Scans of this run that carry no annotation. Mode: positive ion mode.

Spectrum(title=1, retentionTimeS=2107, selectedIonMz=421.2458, m_z=np.array([146.9817, 321.1447, 221.0550, 203.0448, 322.1459, 141.0891, 222.0569, 120.9649, 241.1790, 147.9875, 142.0925, 223.0611]), RelativeIntensity=np.array([1.000, 0.864, 0.523, 0.173, 0.130, 0.076, 0.070, 0.055, 0.042, 0.032, 0.026, 0.021]))

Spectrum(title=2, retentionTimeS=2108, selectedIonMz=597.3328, m_z=np.array([595.3788, 435.1907, 220.1378, 158.9661, 135.9740, 219.1345, 409.2094, 423.2429, 229.0033, 413.2733, 464.3435, 184.0711, 282.2680, 321.2361]), RelativeIntensity=np.array([1.000, 0.431, 0.309, 0.301, 0.236, 0.236, 0.220, 0.203, 0.195, 0.195, 0.195, 0.187, 0.187, 0.187]))

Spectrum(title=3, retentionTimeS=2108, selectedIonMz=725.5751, m_z=np.array([361.2744, 666.4846, 184.0751, 364.2609, 723.4855, 542.4913, 365.2601, 421.2282, 362.2766, 363.2802, 261.2610, 269.2245, 203.1783, 667.4854]), RelativeIntensity=np.array([1.000, 0.533, 0.442, 0.379, 0.342, 0.276, 0.262, 0.245, 0.208, 0.174, 0.142, 0.140, 0.137, 0.137]))

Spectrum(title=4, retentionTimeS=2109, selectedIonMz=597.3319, m_z=np.array([595.3848, 226.9529, 158.9660, 184.0740, 337.2686, 134.0911, 435.1898, 591.2617, 146.9819, 197.1369, 421.1185, 453.2109, 437.2508, 409.2012]), RelativeIntensity=np.array([1.000, 0.415, 0.372, 0.372, 0.372, 0.362, 0.351, 0.298, 0.266, 0.266, 0.266, 0.266, 0.255, 0.245]))

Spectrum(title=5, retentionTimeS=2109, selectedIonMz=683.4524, m_z=np.array([680.4573, 421.2318, 681.4598, 283.2708, 422.2412, 679.4604, 129.0899, 297.2485, 119.0818, 265.1726, 221.0543, 241.2313, 288.2883, 391.3155]), RelativeIntensity=np.array([1.000, 0.867, 0.816, 0.617, 0.617, 0.583, 0.433, 0.433, 0.400, 0.400, 0.350, 0.350, 0.350, 0.350]))

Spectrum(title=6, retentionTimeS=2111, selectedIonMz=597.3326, m_z=np.array([595.3855, 421.2238, 226.9485, 435.1855, 381.2890, 177.1106, 436.1914, 90.9827, 219.1273, 321.1562, 187.1425, 198.1487, 215.1325, 332.2162]), RelativeIntensity=np.array([1.000, 0.275, 0.262, 0.195, 0.188, 0.175, 0.175, 0.161, 0.161, 0.148, 0.141, 0.141, 0.141, 0.141]))

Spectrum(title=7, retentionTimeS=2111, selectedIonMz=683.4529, m_z=np.array([680.4700, 133.0869, 291.2329, 421.2386, 679.4550, 288.3055, 286.2937, 323.2402, 413.9161, 184.0791, 283.2567, 309.2791, 365.2079, 429.0740]), RelativeIntensity=np.array([1.000, 0.691, 0.582, 0.563, 0.509, 0.491, 0.418, 0.418, 0.418, 0.400, 0.400, 0.400, 0.400, 0.400]))

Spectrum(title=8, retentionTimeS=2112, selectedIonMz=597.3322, m_z=np.array([595.3859, 226.9525, 133.0864, 421.2361, 201.1291, 595.5021, 340.3499, 158.9685, 394.3181, 395.2702, 509.1904, 104.1075, 177.1116, 283.0233]), RelativeIntensity=np.array([1.000, 0.452, 0.429, 0.369, 0.345, 0.321, 0.286, 0.262, 0.262, 0.262, 0.262, 0.250, 0.250, 0.250]))

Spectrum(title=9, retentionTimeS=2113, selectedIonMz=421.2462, m_z=np.array([146.9822, 321.1442, 221.0553, 203.0441, 141.0886, 322.1493, 164.9913, 222.0585, 120.9653, 323.1480, 204.0456, 223.0602, 277.1156]), RelativeIntensity=np.array([1.000, 0.817, 0.561, 0.216, 0.091, 0.084, 0.051, 0.034, 0.029, 0.028, 0.026, 0.023, 0.023]))

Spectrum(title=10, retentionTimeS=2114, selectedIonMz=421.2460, m_z=np.array([146.9816, 321.1437, 221.0551, 203.0438, 141.0883, 322.1467, 222.0568, 164.9917, 241.1787, 120.9659, 323.1466, 148.9865, 147.9855, 204.0456]), RelativeIntensity=np.array([1.000, 0.974, 0.526, 0.257, 0.139, 0.112, 0.056, 0.049, 0.043, 0.035, 0.024, 0.022, 0.022, 0.022]))

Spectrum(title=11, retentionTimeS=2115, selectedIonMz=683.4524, m_z=np.array([680.4603, 679.4655, 421.2310, 422.2370, 226.9518, 177.1142, 307.2649, 282.1643, 186.0833, 265.2762, 207.0650, 283.2675, 288.2838, 497.3091]), RelativeIntensity=np.array([1.000, 0.855, 0.841, 0.739, 0.421, 0.406, 0.377, 0.348, 0.333, 0.333, 0.319, 0.319, 0.304, 0.304]))

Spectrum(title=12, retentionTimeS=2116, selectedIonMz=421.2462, m_z=np.array([146.9822, 321.1435, 221.0548, 203.0442, 322.1474, 141.0883, 222.0587, 120.9660, 147.9862, 204.0464, 164.9931, 241.1799]), RelativeIntensity=np.array([1.000, 0.661, 0.486, 0.161, 0.103, 0.068, 0.047, 0.043, 0.042, 0.041, 0.037, 0.026]))

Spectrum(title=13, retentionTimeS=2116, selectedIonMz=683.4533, m_z=np.array([421.2363, 680.4628, 288.2853, 681.4579, 422.2303, 423.2428, 679.4521, 198.9724, 229.0050, 133.0880, 309.2791, 315.1844, 506.3680, 181.1159]), RelativeIntensity=np.array([1.000, 0.855, 0.727, 0.636, 0.491, 0.473, 0.473, 0.436, 0.436, 0.418, 0.418, 0.418, 0.418, 0.400]))

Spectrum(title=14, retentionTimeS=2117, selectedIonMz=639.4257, m_z=np.array([421.2362, 636.4262, 226.9518, 637.3828, 354.3403, 361.8986, 494.1929, 158.9621, 619.4202, 635.4395, 184.0656, 242.1246, 423.2551, 104.1085]), RelativeIntensity=np.array([1.000, 0.815, 0.537, 0.500, 0.482, 0.444, 0.444, 0.426, 0.408, 0.408, 0.389, 0.389, 0.389, 0.370]))

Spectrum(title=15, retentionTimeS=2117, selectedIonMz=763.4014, m_z=np.array([421.2332, 184.0736, 422.2373, 365.1350, 423.2370, 321.1469, 133.0862, 366.1415, 361.2252, 705.4785, 221.1389, 177.1110, 164.0078, 287.2487]), RelativeIntensity=np.array([1.000, 0.307, 0.247, 0.082, 0.073, 0.049, 0.046, 0.046, 0.036, 0.035, 0.032, 0.031, 0.028, 0.028]))

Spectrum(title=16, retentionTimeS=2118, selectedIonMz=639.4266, m_z=np.array([226.9524, 365.1338, 133.0823, 636.4428, 441.2551, 104.1156, 365.2763, 412.3079, 135.9600, 228.9689, 637.3813, 135.0921, 158.9693, 411.2992]), RelativeIntensity=np.array([1.000, 0.937, 0.854, 0.563, 0.542, 0.521, 0.521, 0.521, 0.500, 0.500, 0.500, 0.479, 0.479, 0.479]))

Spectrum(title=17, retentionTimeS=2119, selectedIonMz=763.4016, m_z=np.array([421.2324, 422.2355, 184.0736, 365.1346, 423.2382, 321.1436, 133.0859, 361.2303, 164.0099, 158.9665, 185.0744, 366.1379]), RelativeIntensity=np.array([1.000, 0.229, 0.191, 0.107, 0.044, 0.038, 0.037, 0.035, 0.029, 0.025, 0.023, 0.023]))

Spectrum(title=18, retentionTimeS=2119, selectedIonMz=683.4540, m_z=np.array([680.4559, 679.4635, 421.2315, 321.1440, 226.9505, 231.0856, 343.2315, 535.3450, 681.4677, 430.9187, 293.2449, 402.3332, 264.9364, 392.1852]), RelativeIntensity=np.array([1.000, 0.790, 0.772, 0.631, 0.491, 0.474, 0.474, 0.474, 0.474, 0.403, 0.386, 0.386, 0.369, 0.369]))

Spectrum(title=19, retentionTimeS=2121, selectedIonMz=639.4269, m_z=np.array([421.2310, 365.1412, 422.2361, 166.0939, 133.0846, 227.9572, 636.4402, 637.3928, 226.9505, 373.2915, 637.4373, 185.0757, 303.8972, 436.2245]), RelativeIntensity=np.array([1.000, 0.648, 0.479, 0.465, 0.437, 0.422, 0.408, 0.408, 0.380, 0.352, 0.352, 0.324, 0.324, 0.324]))

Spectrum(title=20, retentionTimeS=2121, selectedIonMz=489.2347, m_z=np.array([421.2335, 321.1430, 146.9813, 422.2365, 203.0434, 318.3125, 221.0541, 336.3261, 423.2371, 322.1432, 147.9864, 155.0107, 121.0993, 337.3318]), RelativeIntensity=np.array([1.000, 0.494, 0.289, 0.217, 0.148, 0.148, 0.124, 0.106, 0.067, 0.063, 0.054, 0.051, 0.048, 0.048]))

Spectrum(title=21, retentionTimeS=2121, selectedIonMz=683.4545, m_z=np.array([421.2283, 680.4584, 681.4658, 679.4589, 226.9560, 139.0770, 295.1305, 158.9659, 494.3518, 676.4755, 313.1897, 228.0942, 293.2312, 309.2755]), RelativeIntensity=np.array([1.000, 0.990, 0.581, 0.505, 0.398, 0.280, 0.280, 0.269, 0.269, 0.269, 0.237, 0.226, 0.226, 0.226]))

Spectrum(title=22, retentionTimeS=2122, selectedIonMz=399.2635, m_z=np.array([98.9840, 143.0094, 199.0744, 125.0017, 101.0959, 135.0758, 397.4566, 396.4491, 117.1028, 161.0947, 230.1102, 250.0678, 145.1247, 151.0493]), RelativeIntensity=np.array([1.000, 0.576, 0.469, 0.242, 0.164, 0.104, 0.097, 0.072, 0.069, 0.069, 0.069, 0.069, 0.066, 0.066]))

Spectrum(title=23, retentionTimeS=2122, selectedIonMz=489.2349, m_z=np.array([421.2323, 321.1422, 146.9812, 422.2347, 322.1433, 221.0555, 318.3155, 203.0453, 423.2483, 487.3282, 155.0131, 133.0868, 95.0847, 319.3146]), RelativeIntensity=np.array([1.000, 0.433, 0.257, 0.181, 0.100, 0.099, 0.098, 0.081, 0.061, 0.049, 0.044, 0.043, 0.042, 0.040]))

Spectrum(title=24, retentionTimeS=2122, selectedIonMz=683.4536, m_z=np.array([421.2349, 680.4600, 679.4698, 422.2311, 681.4548, 289.2952, 117.0856, 133.0850, 270.1390, 551.3788, 171.1381, 278.2637, 337.2646, 134.0933]), RelativeIntensity=np.array([1.000, 0.792, 0.500, 0.354, 0.271, 0.260, 0.240, 0.240, 0.240, 0.240, 0.229, 0.229, 0.229, 0.219]))

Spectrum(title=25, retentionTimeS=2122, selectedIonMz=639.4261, m_z=np.array([636.4381, 421.2325, 226.9527, 635.4294, 139.0629, 137.0113, 158.9604, 637.4498, 637.3254, 542.4844, 153.1285, 240.2440, 241.1756, 282.2710]), RelativeIntensity=np.array([1.000, 0.648, 0.605, 0.549, 0.535, 0.521, 0.465, 0.451, 0.408, 0.394, 0.380, 0.366, 0.352, 0.338]))

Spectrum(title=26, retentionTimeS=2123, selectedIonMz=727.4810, m_z=np.array([361.2723, 421.2314, 724.4871, 666.4802, 279.2651, 184.0735, 364.2598, 667.4824, 362.2763, 146.9773, 542.4875, 723.4743, 725.5480, 119.0852]), RelativeIntensity=np.array([1.000, 0.498, 0.477, 0.402, 0.366, 0.360, 0.342, 0.327, 0.276, 0.252, 0.225, 0.180, 0.165, 0.150]))

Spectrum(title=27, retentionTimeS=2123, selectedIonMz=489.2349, m_z=np.array([421.2325, 321.1426, 422.2355, 146.9823, 318.3146, 221.0546, 203.0428, 423.2344, 487.3214, 147.9888, 322.1490, 336.3277, 176.9929, 424.2394]), RelativeIntensity=np.array([1.000, 0.681, 0.268, 0.213, 0.138, 0.107, 0.064, 0.056, 0.055, 0.048, 0.048, 0.046, 0.045, 0.040]))

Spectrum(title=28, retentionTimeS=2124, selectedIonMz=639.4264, m_z=np.array([636.4425, 637.4423, 283.2639, 421.2383, 227.9597, 365.1328, 439.2941, 153.1260, 635.4303, 115.0764, 137.0074, 184.0756, 341.3296, 584.2724]), RelativeIntensity=np.array([1.000, 0.911, 0.589, 0.589, 0.500, 0.500, 0.482, 0.411, 0.411, 0.393, 0.393, 0.393, 0.393, 0.393]))

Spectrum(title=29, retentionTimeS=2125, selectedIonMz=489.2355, m_z=np.array([421.2324, 146.9813, 321.1440, 422.2374, 318.3151, 319.3154, 221.0577, 203.0416, 336.3238, 322.1516, 123.1181, 487.3286, 416.2977, 158.9845]), RelativeIntensity=np.array([1.000, 0.350, 0.301, 0.233, 0.161, 0.131, 0.128, 0.121, 0.117, 0.080, 0.065, 0.063, 0.049, 0.038]))

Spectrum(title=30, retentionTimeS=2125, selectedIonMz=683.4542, m_z=np.array([421.2335, 679.4664, 681.4648, 175.1010, 226.9524, 422.2344, 134.0863, 177.1141, 680.4708, 257.0959, 299.2809, 681.3030, 288.2843, 362.9279]), RelativeIntensity=np.array([1.000, 0.600, 0.572, 0.429, 0.386, 0.386, 0.343, 0.329, 0.329, 0.314, 0.300, 0.300, 0.286, 0.286]))

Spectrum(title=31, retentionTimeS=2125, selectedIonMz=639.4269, m_z=np.array([636.4434, 227.9519, 421.2323, 104.1053, 635.4332, 422.2345, 191.0957, 637.4300, 420.1763, 324.2666, 147.0446, 401.9221, 158.9600, 291.2326]), RelativeIntensity=np.array([1.000, 0.692, 0.631, 0.585, 0.585, 0.462, 0.431, 0.415, 0.385, 0.369, 0.354, 0.354, 0.339, 0.339]))

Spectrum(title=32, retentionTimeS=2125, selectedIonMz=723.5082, m_z=np.array([184.0733, 361.2711, 421.2351, 364.2599, 362.2744, 185.0758, 666.4749, 133.0847, 203.1799, 438.2990, 667.4905, 279.2661, 583.5093, 177.1092]), RelativeIntensity=np.array([1.000, 0.676, 0.275, 0.202, 0.145, 0.131, 0.122, 0.120, 0.116, 0.102, 0.091, 0.089, 0.083, 0.080]))

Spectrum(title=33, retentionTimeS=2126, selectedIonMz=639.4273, m_z=np.array([636.4360, 421.2309, 226.9525, 635.4411, 637.3908, 637.4285, 184.0726, 254.2564, 278.2505, 310.9909, 166.0913, 288.9268, 104.1094, 133.0868]), RelativeIntensity=np.array([1.000, 0.954, 0.907, 0.907, 0.800, 0.723, 0.538, 0.431, 0.385, 0.385, 0.354, 0.354, 0.338, 0.338]))

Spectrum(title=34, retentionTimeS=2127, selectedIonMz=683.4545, m_z=np.array([680.4626, 421.2308, 679.4579, 365.1355, 288.2852, 681.4657, 184.0852, 283.2673, 657.5139, 292.2460, 264.2797, 310.2726, 219.1076, 221.0601]), RelativeIntensity=np.array([1.000, 0.823, 0.691, 0.676, 0.441, 0.426, 0.412, 0.397, 0.368, 0.353, 0.323, 0.323, 0.309, 0.309]))

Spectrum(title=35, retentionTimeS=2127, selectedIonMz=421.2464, m_z=np.array([146.9819, 321.1431, 221.0550, 203.0435, 141.0888, 322.1466, 164.9931, 222.0588, 120.9664, 204.0490, 247.0706, 241.1757]), RelativeIntensity=np.array([1.000, 0.901, 0.609, 0.188, 0.114, 0.105, 0.049, 0.042, 0.034, 0.025, 0.025, 0.021]))

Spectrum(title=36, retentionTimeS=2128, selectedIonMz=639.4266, m_z=np.array([636.4374, 365.1385, 133.0810, 421.2254, 244.2611, 162.0448, 184.0762, 184.1383, 243.2734, 222.1462, 230.0710, 286.1488, 575.3538, 171.0123]), RelativeIntensity=np.array([1.000, 0.849, 0.479, 0.411, 0.356, 0.329, 0.301, 0.301, 0.301, 0.288, 0.288, 0.288, 0.288, 0.274]))

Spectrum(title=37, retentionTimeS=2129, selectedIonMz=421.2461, m_z=np.array([146.9814, 321.1440, 221.0549, 203.0426, 322.1478, 141.0885, 222.0571, 164.9925, 204.0480, 419.1754, 247.0726, 147.9848, 120.9670, 323.1489]), RelativeIntensity=np.array([1.000, 0.840, 0.581, 0.176, 0.168, 0.095, 0.051, 0.050, 0.041, 0.036, 0.031, 0.028, 0.028, 0.025]))

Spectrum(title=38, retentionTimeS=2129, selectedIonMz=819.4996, m_z=np.array([421.2331, 422.2353, 184.0727, 423.2350, 816.5821, 816.5308, 146.9858, 185.0751]), RelativeIntensity=np.array([1.000, 0.217, 0.214, 0.039, 0.031, 0.027, 0.025, 0.022]))

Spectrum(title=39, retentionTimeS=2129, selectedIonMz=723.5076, m_z=np.array([184.0726, 361.2731, 666.4858, 362.2777, 364.2608, 133.0855, 542.4945, 279.2625, 203.1800, 177.1144, 335.2518, 185.0785, 131.0853, 159.1170]), RelativeIntensity=np.array([1.000, 0.737, 0.227, 0.179, 0.158, 0.135, 0.111, 0.110, 0.094, 0.070, 0.068, 0.063, 0.057, 0.057]))

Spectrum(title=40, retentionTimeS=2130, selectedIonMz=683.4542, m_z=np.array([680.4627, 421.2294, 679.4687, 283.2619, 319.0851, 256.9716, 115.1063, 134.0910, 681.4522, 323.1542, 365.1354, 177.1114, 322.2614, 428.3376]), RelativeIntensity=np.array([1.000, 0.358, 0.358, 0.337, 0.284, 0.253, 0.242, 0.242, 0.242, 0.232, 0.232, 0.221, 0.221, 0.221]))

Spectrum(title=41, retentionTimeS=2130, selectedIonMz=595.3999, m_z=np.array([593.4135, 104.1067, 526.2814, 219.1340, 591.4094, 592.4026, 226.9466, 517.3831, 526.3209, 90.9807, 135.0897, 179.1652, 365.1361, 97.1071]), RelativeIntensity=np.array([1.000, 0.661, 0.627, 0.559, 0.508, 0.407, 0.390, 0.390, 0.390, 0.373, 0.373, 0.373, 0.373, 0.356]))

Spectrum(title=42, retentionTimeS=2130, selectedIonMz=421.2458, m_z=np.array([321.1436, 146.9817, 221.0559, 203.0437, 322.1431, 222.0596, 141.0904, 164.9930, 241.1757, 419.2112, 120.9649, 259.1191, 322.7756, 247.0670]), RelativeIntensity=np.array([1.000, 0.974, 0.798, 0.298, 0.181, 0.141, 0.136, 0.105, 0.073, 0.073, 0.071, 0.071, 0.071, 0.068]))

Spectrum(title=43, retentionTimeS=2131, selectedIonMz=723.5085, m_z=np.array([184.0729, 361.2735, 362.2781, 666.4803, 177.1135, 203.1778, 247.2053, 364.2593, 185.0756, 330.2768, 365.2677, 279.2706, 542.4835, 583.5195]), RelativeIntensity=np.array([1.000, 0.596, 0.130, 0.110, 0.090, 0.071, 0.069, 0.059, 0.058, 0.057, 0.051, 0.046, 0.046, 0.046]))

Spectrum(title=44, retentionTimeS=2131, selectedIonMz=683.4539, m_z=np.array([680.4608, 226.9457, 352.2725, 421.2183, 226.9786, 681.4758, 679.4568, 298.9132, 362.9317, 107.0490, 325.2019, 247.2195, 383.0378, 658.8403]), RelativeIntensity=np.array([1.000, 0.922, 0.442, 0.390, 0.363, 0.363, 0.338, 0.325, 0.312, 0.299, 0.299, 0.286, 0.286, 0.286]))

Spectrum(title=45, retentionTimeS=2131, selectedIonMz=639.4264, m_z=np.array([365.1343, 635.4269, 636.4303, 226.9525, 637.4371, 184.0710, 283.2540, 366.1430, 146.9868, 283.3076, 186.0887, 434.8802, 301.0412, 391.3129]), RelativeIntensity=np.array([1.000, 0.888, 0.815, 0.765, 0.765, 0.703, 0.530, 0.395, 0.333, 0.321, 0.308, 0.296, 0.284, 0.284]))

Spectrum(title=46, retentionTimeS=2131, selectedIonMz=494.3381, m_z=np.array([353.3047, 354.3089, 104.1079, 109.1004, 184.0731, 322.3116, 319.3241, 355.3104, 123.1127, 155.0137, 435.2211, 125.0049, 323.3161, 149.1350]), RelativeIntensity=np.array([1.000, 0.340, 0.324, 0.210, 0.157, 0.157, 0.142, 0.139, 0.111, 0.105, 0.099, 0.096, 0.093, 0.080]))

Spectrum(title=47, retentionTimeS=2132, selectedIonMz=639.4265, m_z=np.array([636.4321, 637.3991, 365.1318, 635.4375, 637.4431, 243.1154, 421.2366, 334.9357, 299.1847, 176.1207, 226.9549, 228.9627, 328.2419, 393.2881]), RelativeIntensity=np.array([1.000, 0.430, 0.318, 0.299, 0.262, 0.252, 0.234, 0.224, 0.215, 0.206, 0.206, 0.206, 0.206, 0.206]))

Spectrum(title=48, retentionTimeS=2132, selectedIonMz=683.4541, m_z=np.array([359.0222, 401.3682, 133.0845, 680.4617, 217.1237, 352.2810, 679.4507, 681.4637, 226.9503, 403.1029, 158.9645, 179.1200, 215.0507, 437.1924]), RelativeIntensity=np.array([1.000, 0.796, 0.735, 0.714, 0.633, 0.633, 0.633, 0.633, 0.612, 0.531, 0.510, 0.510, 0.510, 0.510]))

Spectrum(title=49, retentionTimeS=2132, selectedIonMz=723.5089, m_z=np.array([184.0726, 361.2723, 666.4811, 133.0860, 364.2597, 362.2749, 203.1774, 185.0738, 279.2676, 177.1105, 542.4859, 125.0026, 287.2404, 543.4903]), RelativeIntensity=np.array([1.000, 0.607, 0.217, 0.180, 0.178, 0.166, 0.165, 0.162, 0.157, 0.099, 0.099, 0.072, 0.064, 0.064]))

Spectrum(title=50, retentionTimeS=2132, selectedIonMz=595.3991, m_z=np.array([592.4120, 593.4038, 219.1388, 122.0660, 124.9359, 560.5480, 184.1024, 314.1931, 463.3711, 95.0861, 104.1043, 144.0728, 158.9649, 227.1972]), RelativeIntensity=np.array([1.000, 0.780, 0.491, 0.424, 0.390, 0.390, 0.373, 0.373, 0.373, 0.356, 0.356, 0.356, 0.356, 0.356]))

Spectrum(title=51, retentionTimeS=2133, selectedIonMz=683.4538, m_z=np.array([680.4639, 679.4482, 402.3830, 326.3024, 226.9496, 282.2835, 283.2619, 681.4598, 310.3030, 401.3867, 597.3248, 227.2029, 247.1995, 326.2388]), RelativeIntensity=np.array([1.000, 0.523, 0.431, 0.376, 0.312, 0.312, 0.312, 0.293, 0.266, 0.266, 0.266, 0.248, 0.229, 0.229]))

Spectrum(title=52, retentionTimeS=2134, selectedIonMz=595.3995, m_z=np.array([592.4133, 526.2885, 158.9621, 593.4164, 219.1337, 593.4681, 166.0939, 173.1572, 524.2708, 104.1084, 117.0899, 123.1160, 299.2605, 381.3175]), RelativeIntensity=np.array([1.000, 0.565, 0.435, 0.341, 0.329, 0.306, 0.294, 0.294, 0.282, 0.271, 0.259, 0.259, 0.259, 0.259]))

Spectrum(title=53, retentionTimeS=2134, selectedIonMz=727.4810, m_z=np.array([361.2740, 184.0733, 666.4864, 362.2764, 542.4930, 364.2636, 724.4886, 279.2652, 725.5574, 667.4832, 203.1808, 121.1036, 119.0891, 146.9820]), RelativeIntensity=np.array([1.000, 0.618, 0.519, 0.311, 0.289, 0.273, 0.227, 0.199, 0.183, 0.165, 0.158, 0.149, 0.146, 0.140]))

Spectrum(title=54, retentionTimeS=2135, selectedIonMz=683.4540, m_z=np.array([680.4639, 226.9529, 679.4551, 158.9664, 282.2756, 681.4735, 401.3597, 362.9280, 214.1567, 400.1587, 284.2789, 605.4180, 81.8990, 164.0072]), RelativeIntensity=np.array([1.000, 0.511, 0.455, 0.444, 0.378, 0.378, 0.322, 0.311, 0.300, 0.267, 0.256, 0.256, 0.244, 0.244]))

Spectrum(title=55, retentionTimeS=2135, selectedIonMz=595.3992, m_z=np.array([592.4106, 226.9579, 554.3522, 526.2868, 537.2859, 527.3000, 296.2930, 591.3945, 90.9808, 526.8140, 139.1099, 242.9295, 279.2631, 215.1412]), RelativeIntensity=np.array([1.000, 0.701, 0.477, 0.463, 0.433, 0.388, 0.373, 0.373, 0.358, 0.343, 0.328, 0.328, 0.328, 0.313]))

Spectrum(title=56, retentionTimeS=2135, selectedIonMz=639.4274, m_z=np.array([637.4435, 636.4423, 365.1395, 184.0717, 291.2380, 137.0062, 283.0065, 352.2743, 637.6170, 74.1037, 407.2329, 635.2196, 555.8605, 630.9277]), RelativeIntensity=np.array([1.000, 0.702, 0.572, 0.345, 0.322, 0.286, 0.274, 0.274, 0.274, 0.250, 0.250, 0.250, 0.238, 0.238]))

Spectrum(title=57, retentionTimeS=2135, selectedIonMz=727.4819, m_z=np.array([361.2725, 184.0737, 362.2759, 542.4861, 666.4818, 725.5567, 365.2634, 203.1778, 279.2664, 668.4979, 364.2608, 107.0871, 667.4821, 288.2312]), RelativeIntensity=np.array([1.000, 0.788, 0.505, 0.488, 0.464, 0.331, 0.229, 0.215, 0.184, 0.171, 0.167, 0.160, 0.143, 0.140]))

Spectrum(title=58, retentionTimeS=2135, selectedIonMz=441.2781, m_z=np.array([438.2824, 166.0939, 241.0893, 148.1171, 184.9838, 177.1036, 207.0994, 247.2027, 257.1152, 152.0358, 320.2980, 299.2846, 381.2385, 407.2209]), RelativeIntensity=np.array([1.000, 0.963, 0.889, 0.852, 0.852, 0.815, 0.778, 0.778, 0.778, 0.741, 0.741, 0.704, 0.704, 0.704]))

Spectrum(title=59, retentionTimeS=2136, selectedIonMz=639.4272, m_z=np.array([636.4423, 637.4332, 184.0768, 366.1386, 226.9507, 286.1757, 637.3920, 285.9101, 177.1167, 281.9337, 309.1879, 472.7604, 542.4982, 287.1519]), RelativeIntensity=np.array([1.000, 0.935, 0.705, 0.623, 0.557, 0.459, 0.459, 0.377, 0.361, 0.344, 0.344, 0.344, 0.344, 0.328]))

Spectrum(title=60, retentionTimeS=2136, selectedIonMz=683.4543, m_z=np.array([680.4662, 401.3802, 133.0852, 282.2761, 226.9502, 429.3997, 679.4551, 362.9164, 681.4676, 292.2495, 489.3487, 254.2444, 361.0175, 116.9974]), RelativeIntensity=np.array([1.000, 0.420, 0.359, 0.313, 0.305, 0.290, 0.290, 0.252, 0.244, 0.214, 0.191, 0.183, 0.176, 0.168]))

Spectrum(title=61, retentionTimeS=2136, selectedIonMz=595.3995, m_z=np.array([592.4129, 526.2900, 104.1064, 226.9466, 227.2032, 219.1340, 251.9671, 146.9771, 210.1200, 342.1344, 195.1904, 159.9762, 324.2344, 358.1938]), RelativeIntensity=np.array([1.000, 0.894, 0.760, 0.520, 0.467, 0.453, 0.387, 0.320, 0.320, 0.320, 0.307, 0.293, 0.293, 0.293]))

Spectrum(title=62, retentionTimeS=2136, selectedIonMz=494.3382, m_z=np.array([353.3044, 104.1078, 354.3073, 322.3091, 184.0729, 97.1024, 355.3100, 272.2901, 167.9809, 107.0834, 124.0154, 155.0133, 435.2263, 198.0488]), RelativeIntensity=np.array([1.000, 0.722, 0.357, 0.340, 0.191, 0.121, 0.118, 0.115, 0.110, 0.107, 0.107, 0.093, 0.087, 0.081]))

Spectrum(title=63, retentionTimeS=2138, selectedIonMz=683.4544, m_z=np.array([679.4559, 680.4629, 226.9459, 146.9828, 401.3736, 326.3096, 681.4701, 158.9628, 165.0883, 316.1801, 326.2242, 495.4149, 576.2552, 117.0963]), RelativeIntensity=np.array([1.000, 0.968, 0.712, 0.543, 0.510, 0.447, 0.447, 0.404, 0.340, 0.277, 0.277, 0.277, 0.245, 0.234]))

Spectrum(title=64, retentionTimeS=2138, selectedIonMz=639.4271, m_z=np.array([636.4354, 637.4431, 365.1320, 226.9523, 293.2411, 158.9634, 177.1140, 215.1176, 362.9238, 546.1066, 329.3177, 352.3143, 535.2661, 247.2055]), RelativeIntensity=np.array([1.000, 0.734, 0.670, 0.340, 0.277, 0.266, 0.266, 0.255, 0.255, 0.255, 0.245, 0.245, 0.245, 0.234]))

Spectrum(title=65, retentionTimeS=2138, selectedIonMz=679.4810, m_z=np.array([133.0854, 184.0706, 365.1326, 177.1110, 247.2045, 535.3291, 291.2273, 677.4163, 158.9636, 200.9522, 537.4854, 283.2672, 309.2693, 352.2865]), RelativeIntensity=np.array([1.000, 0.376, 0.309, 0.293, 0.287, 0.238, 0.232, 0.232, 0.210, 0.199, 0.199, 0.177, 0.171, 0.155]))

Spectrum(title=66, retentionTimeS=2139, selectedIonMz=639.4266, m_z=np.array([365.1385, 636.4429, 226.9482, 637.4437, 282.2766, 133.0860, 635.4429, 357.3507, 184.0820, 554.2442, 119.0883, 186.0750, 299.1709, 312.2367]), RelativeIntensity=np.array([1.000, 0.909, 0.714, 0.624, 0.585, 0.520, 0.468, 0.455, 0.351, 0.338, 0.325, 0.312, 0.312, 0.312]))

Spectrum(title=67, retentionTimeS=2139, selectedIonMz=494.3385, m_z=np.array([353.3031, 322.3090, 104.1064, 354.3077, 155.0103, 184.0714, 323.3191, 142.0264, 355.3178, 269.2485, 133.0822, 121.1046, 168.8131, 261.2567]), RelativeIntensity=np.array([1.000, 0.302, 0.228, 0.205, 0.188, 0.152, 0.145, 0.115, 0.112, 0.100, 0.095, 0.090, 0.080, 0.080]))

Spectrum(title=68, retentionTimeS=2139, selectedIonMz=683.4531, m_z=np.array([680.4643, 681.4631, 679.4614, 282.2766, 401.3741, 158.9661, 402.3684, 355.0571, 541.7576, 134.0887, 292.2344, 293.2344, 327.2233, 404.2532]), RelativeIntensity=np.array([1.000, 0.991, 0.936, 0.358, 0.349, 0.312, 0.294, 0.239, 0.229, 0.220, 0.220, 0.220, 0.220, 0.220]))

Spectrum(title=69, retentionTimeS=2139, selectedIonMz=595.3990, m_z=np.array([592.4116, 593.4082, 526.2828, 167.9772, 104.1043, 527.2806, 593.3612, 158.9684, 409.2491, 287.1486, 256.1691, 528.2794, 184.8864, 215.1367]), RelativeIntensity=np.array([1.000, 0.723, 0.487, 0.353, 0.286, 0.286, 0.252, 0.235, 0.227, 0.210, 0.202, 0.193, 0.185, 0.185]))

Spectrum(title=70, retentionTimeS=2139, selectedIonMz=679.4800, m_z=np.array([177.1127, 291.2296, 270.9828, 133.0868, 311.2958, 352.2872, 165.0884, 283.2672, 365.1336, 175.0916, 677.5718, 292.2335, 317.2593, 131.0730]), RelativeIntensity=np.array([1.000, 0.844, 0.767, 0.589, 0.433, 0.422, 0.389, 0.367, 0.333, 0.311, 0.311, 0.289, 0.278, 0.267]))

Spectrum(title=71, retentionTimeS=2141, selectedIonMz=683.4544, m_z=np.array([680.4622, 401.3770, 681.4631, 679.4571, 282.2778, 177.1115, 221.0833, 165.0935, 283.2629, 258.1522, 549.2895, 134.0910, 234.1267, 133.0845]), RelativeIntensity=np.array([1.000, 0.470, 0.438, 0.433, 0.273, 0.139, 0.134, 0.128, 0.128, 0.123, 0.123, 0.118, 0.118, 0.112]))

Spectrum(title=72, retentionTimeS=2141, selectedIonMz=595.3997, m_z=np.array([593.4045, 592.4109, 526.2878, 287.2025, 527.2885, 593.3659, 265.1790, 316.1909, 128.1519, 132.0476, 169.1284, 174.9328, 189.1659, 199.1013]), RelativeIntensity=np.array([1.000, 0.923, 0.539, 0.397, 0.397, 0.346, 0.333, 0.308, 0.295, 0.295, 0.295, 0.295, 0.295, 0.295]))

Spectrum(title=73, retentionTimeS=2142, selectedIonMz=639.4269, m_z=np.array([282.2799, 357.3421, 636.4471, 637.4447, 365.1287, 635.4557, 184.0732, 225.1731, 329.3087, 133.0869, 134.0864, 296.2792, 303.1525, 193.0686]), RelativeIntensity=np.array([1.000, 0.648, 0.568, 0.338, 0.324, 0.259, 0.230, 0.223, 0.209, 0.187, 0.187, 0.180, 0.180, 0.173]))

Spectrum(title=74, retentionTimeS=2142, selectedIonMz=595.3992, m_z=np.array([592.4093, 593.4147, 526.2814, 537.2884, 144.9260, 247.1276, 105.0671, 146.9796, 269.1630, 167.9850, 210.1259, 230.1405, 271.1498, 311.3031]), RelativeIntensity=np.array([1.000, 0.287, 0.245, 0.245, 0.175, 0.175, 0.168, 0.168, 0.154, 0.147, 0.147, 0.147, 0.147, 0.147]))

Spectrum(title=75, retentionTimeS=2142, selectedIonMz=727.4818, m_z=np.array([361.2739, 666.4841, 362.2786, 542.4888, 364.2654, 667.4860, 184.0715, 725.5537, 269.2263, 668.5134, 543.5039, 129.0562, 226.9498, 724.4851]), RelativeIntensity=np.array([1.000, 0.536, 0.518, 0.261, 0.251, 0.236, 0.221, 0.182, 0.164, 0.161, 0.148, 0.142, 0.142, 0.142]))

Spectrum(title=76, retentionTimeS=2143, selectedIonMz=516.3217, m_z=np.array([473.2636, 353.3060, 474.2661, 455.2451, 393.2939, 195.0026, 354.3088, 120.9651, 475.2671, 457.2568, 164.0123, 456.2579, 459.2908, 460.2852]), RelativeIntensity=np.array([1.000, 0.666, 0.297, 0.266, 0.200, 0.157, 0.154, 0.149, 0.134, 0.111, 0.100, 0.091, 0.086, 0.083]))

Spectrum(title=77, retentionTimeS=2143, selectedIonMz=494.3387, m_z=np.array([353.3044, 354.3061, 322.3111, 104.1081, 155.0098, 355.3144, 95.0852, 125.0026, 135.1174, 149.1291, 98.9837, 279.2684, 109.1067, 357.1585]), RelativeIntensity=np.array([1.000, 0.298, 0.163, 0.150, 0.150, 0.075, 0.068, 0.064, 0.055, 0.049, 0.046, 0.046, 0.044, 0.044]))

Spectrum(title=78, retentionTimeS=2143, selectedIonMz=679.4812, m_z=np.array([133.0861, 291.2341, 177.1130, 247.2037, 184.0731, 165.0936, 167.1049, 365.1219, 226.9523, 265.1638, 421.2398, 147.0790, 153.1301, 282.2801]), RelativeIntensity=np.array([1.000, 0.875, 0.684, 0.382, 0.331, 0.316, 0.279, 0.279, 0.257, 0.243, 0.243, 0.235, 0.235, 0.235]))

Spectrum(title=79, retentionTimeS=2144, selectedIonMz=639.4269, m_z=np.array([636.4272, 357.3453, 282.2781, 365.1348, 637.4346, 635.4264, 254.2478, 264.2669, 226.9515, 108.0862, 362.9318, 254.2224, 369.7698, 160.9661]), RelativeIntensity=np.array([1.000, 0.867, 0.778, 0.611, 0.545, 0.533, 0.411, 0.400, 0.367, 0.333, 0.322, 0.289, 0.289, 0.278]))

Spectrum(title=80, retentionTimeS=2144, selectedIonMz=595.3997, m_z=np.array([592.4106, 526.2822, 593.4135, 527.2912, 121.0665, 184.0791, 591.3939, 593.3751, 112.0448, 214.1014, 333.6963, 227.1943, 283.0151, 214.0229]), RelativeIntensity=np.array([1.000, 0.600, 0.426, 0.400, 0.296, 0.278, 0.252, 0.217, 0.209, 0.209, 0.209, 0.200, 0.200, 0.191]))

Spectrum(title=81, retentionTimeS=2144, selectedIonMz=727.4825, m_z=np.array([361.2710, 362.2767, 666.4769, 667.4855, 542.4892, 279.2696, 184.0755, 364.2633, 226.9516, 725.5557, 445.3950, 157.0965, 121.0993, 146.9798]), RelativeIntensity=np.array([1.000, 0.481, 0.384, 0.226, 0.216, 0.211, 0.188, 0.158, 0.130, 0.109, 0.104, 0.092, 0.089, 0.089]))

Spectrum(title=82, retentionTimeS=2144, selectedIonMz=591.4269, m_z=np.array([133.0854, 177.1132, 247.2024, 131.0671, 134.0903, 291.2318, 226.9499, 589.3845, 589.4743, 248.2122, 192.1030, 221.0690, 404.2415, 173.1153]), RelativeIntensity=np.array([1.000, 0.697, 0.596, 0.517, 0.450, 0.438, 0.427, 0.427, 0.416, 0.405, 0.326, 0.315, 0.303, 0.292]))

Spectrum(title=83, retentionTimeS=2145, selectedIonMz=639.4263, m_z=np.array([282.2789, 357.3440, 636.4404, 637.4363, 283.2788, 329.3191, 635.4335, 184.0741, 292.2379, 291.2260, 310.3122, 311.3102, 359.1880, 171.0101]), RelativeIntensity=np.array([1.000, 0.927, 0.424, 0.356, 0.350, 0.264, 0.245, 0.190, 0.160, 0.147, 0.147, 0.147, 0.147, 0.141]))

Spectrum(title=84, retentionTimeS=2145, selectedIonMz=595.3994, m_z=np.array([592.4132, 526.2857, 593.4121, 591.3945, 352.2811, 527.2831, 97.0679, 132.1070, 337.1225, 538.3021, 524.2808, 319.1995, 359.0185, 199.1967]), RelativeIntensity=np.array([1.000, 0.446, 0.438, 0.397, 0.281, 0.256, 0.223, 0.198, 0.198, 0.198, 0.190, 0.182, 0.182, 0.174]))

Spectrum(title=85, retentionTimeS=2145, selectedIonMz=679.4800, m_z=np.array([133.0857, 291.2323, 247.2059, 273.2228, 158.9622, 147.0809, 165.0907, 353.2164, 184.0712, 200.9493, 177.1127, 221.1400, 335.2548, 401.3680]), RelativeIntensity=np.array([1.000, 0.436, 0.376, 0.274, 0.242, 0.236, 0.236, 0.215, 0.210, 0.188, 0.161, 0.156, 0.156, 0.145]))

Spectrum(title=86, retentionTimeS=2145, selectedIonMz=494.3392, m_z=np.array([353.3053, 354.3074, 435.2277, 155.0099, 104.1057, 322.3115, 355.3078, 279.2672, 109.1008, 216.0653, 261.2553, 149.1350, 323.3185, 324.3219]), RelativeIntensity=np.array([1.000, 0.542, 0.159, 0.140, 0.100, 0.096, 0.096, 0.089, 0.083, 0.073, 0.067, 0.063, 0.059, 0.057]))

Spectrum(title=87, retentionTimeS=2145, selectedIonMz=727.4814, m_z=np.array([361.2725, 666.4827, 184.0729, 362.2766, 667.4844, 542.4940, 725.5571, 365.2580, 543.4917, 123.1160, 526.3033, 583.4949, 157.1018, 203.1815]), RelativeIntensity=np.array([1.000, 0.441, 0.379, 0.320, 0.277, 0.245, 0.233, 0.180, 0.168, 0.155, 0.134, 0.134, 0.124, 0.124]))

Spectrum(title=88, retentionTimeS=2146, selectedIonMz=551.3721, m_z=np.array([548.3818, 379.1656, 198.9742, 133.0846, 511.2752, 164.0060, 549.3375, 233.1300, 506.4052, 176.9925, 229.1042, 116.0317, 388.2955, 495.2717]), RelativeIntensity=np.array([1.000, 0.824, 0.624, 0.412, 0.412, 0.365, 0.365, 0.318, 0.306, 0.294, 0.282, 0.271, 0.271, 0.271]))

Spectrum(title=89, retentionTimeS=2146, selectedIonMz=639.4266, m_z=np.array([282.2782, 636.4348, 357.3495, 184.0732, 226.9511, 637.4384, 635.4319, 358.3464, 121.0140, 185.0818, 230.9254, 284.3426, 370.3167, 576.3036]), RelativeIntensity=np.array([1.000, 0.836, 0.665, 0.514, 0.450, 0.407, 0.357, 0.329, 0.179, 0.171, 0.171, 0.171, 0.171, 0.171]))

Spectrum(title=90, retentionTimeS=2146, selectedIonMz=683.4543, m_z=np.array([680.4681, 679.4560, 681.4568, 352.2783, 283.2621, 546.2420, 310.3253, 312.3037, 135.0066, 229.0711, 253.0351, 402.3832, 439.1861, 450.2248]), RelativeIntensity=np.array([1.000, 0.537, 0.351, 0.261, 0.224, 0.216, 0.194, 0.187, 0.179, 0.179, 0.179, 0.179, 0.179, 0.179]))

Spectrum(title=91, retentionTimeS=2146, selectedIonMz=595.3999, m_z=np.array([592.4109, 593.4206, 526.2852, 591.4002, 158.9657, 184.0737, 593.3688, 351.3414, 527.2881, 166.0939, 291.2295, 167.9808, 175.1155, 360.2250]), RelativeIntensity=np.array([1.000, 0.624, 0.504, 0.344, 0.248, 0.224, 0.224, 0.208, 0.208, 0.200, 0.200, 0.192, 0.192, 0.192]))

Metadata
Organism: Homo sapiens
Instrument: maXis
Run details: clinical group: cystic fibrosis; material: sputum; method: maXis instrument, HPLC
Title: CF sputum HPLC CF v non-CF maxis
Keywords: Cystic Fibrosis
